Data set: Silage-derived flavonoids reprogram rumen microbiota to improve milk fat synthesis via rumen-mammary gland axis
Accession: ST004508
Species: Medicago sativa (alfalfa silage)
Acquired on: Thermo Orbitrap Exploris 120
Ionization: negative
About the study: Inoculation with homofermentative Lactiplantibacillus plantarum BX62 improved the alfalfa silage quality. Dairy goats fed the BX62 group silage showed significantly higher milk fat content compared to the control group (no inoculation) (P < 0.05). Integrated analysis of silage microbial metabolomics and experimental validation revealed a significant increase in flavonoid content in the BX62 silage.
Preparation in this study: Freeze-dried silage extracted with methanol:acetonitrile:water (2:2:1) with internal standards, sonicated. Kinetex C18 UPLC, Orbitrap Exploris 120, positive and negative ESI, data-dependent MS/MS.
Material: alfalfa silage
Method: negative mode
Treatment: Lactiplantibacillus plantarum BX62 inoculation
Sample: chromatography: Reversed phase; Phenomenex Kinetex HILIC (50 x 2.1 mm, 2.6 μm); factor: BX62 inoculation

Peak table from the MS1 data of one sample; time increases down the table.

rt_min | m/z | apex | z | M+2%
3.37 | 553.1183 | 1.5e6 | - | -
3.37 | 1013.4011 | 1.2e6 | - | -
3.37 | 783.1381 | 1.2e6 | - | -
3.37 | 387.2007 | 1.2e6 | - | -
3.37 | 545.2567 | 1.1e6 | - | -
3.38 | 283.0601 | 8.0e6 | 1 | -
3.38 | 428.0839 | 5.6e6 | 2 | -
3.38 | 509.2483 | 5.4e6 | 2 | -
3.38 | 287.0550 | 4.5e6 | - | -
3.38 | 255.0653 | 4.4e6 | - | -
3.38 | 145.0864 | 3.6e6 | - | -
3.38 | 935.3345 | 3.0e6 | 2 | -
3.38 | 247.0966 | 2.8e6 | - | -
3.38 | 391.0657 | 2.7e6 | - | -
3.38 | 735.3494 | 1.9e6 | 3 | -
3.38 | 1015.4904 | 1.8e6 | 2 | -
3.38 | 810.3598 | 1.3e6 | 2 | -
3.38 | 510.1077 | 1.0e6 | - | -
3.38 | 679.2936 | 9.5e5 | - | -
3.38 | 531.2067 | 8.1e6 | 1 | -
3.38 | 331.1751 | 7.2e6 | 1 | -
3.38 | 857.1754 | 3.5e6 | 1 | -
3.38 | 723.3675 | 2.6e6 | 2 | -
3.38 | 675.3049 | 2.6e6 | 2 | -
3.38 | 231.1229 | 2.6e6 | - | -
3.38 | 965.3438 | 2.5e6 | 2 | -
3.38 | 653.3117 | 1.3e6 | 2 | -
3.38 | 342.1332 | 9.6e5 | - | -
3.39 | 1030.4952 | 7.5e6 | 2 | -
3.39 | 647.3087 | 2.7e6 | 2 | -
3.39 | 385.1282 | 2.0e6 | - | -
3.39 | 862.3053 | 1.6e6 | 2 | -
3.39 | 461.0500 | 1.4e6 | - | -
3.39 | 286.1648 | 1.3e6 | - | -
3.39 | 1082.0303 | 1.1e6 | - | -
3.39 | 927.4580 | 1.1e6 | - | -
3.39 | 458.6434 | 1.1e6 | - | -
3.39 | 171.1019 | 6.1e6 | - | -
3.39 | 353.1015 | 3.1e6 | - | -
3.39 | 1111.5398 | 2.4e6 | 2 | -
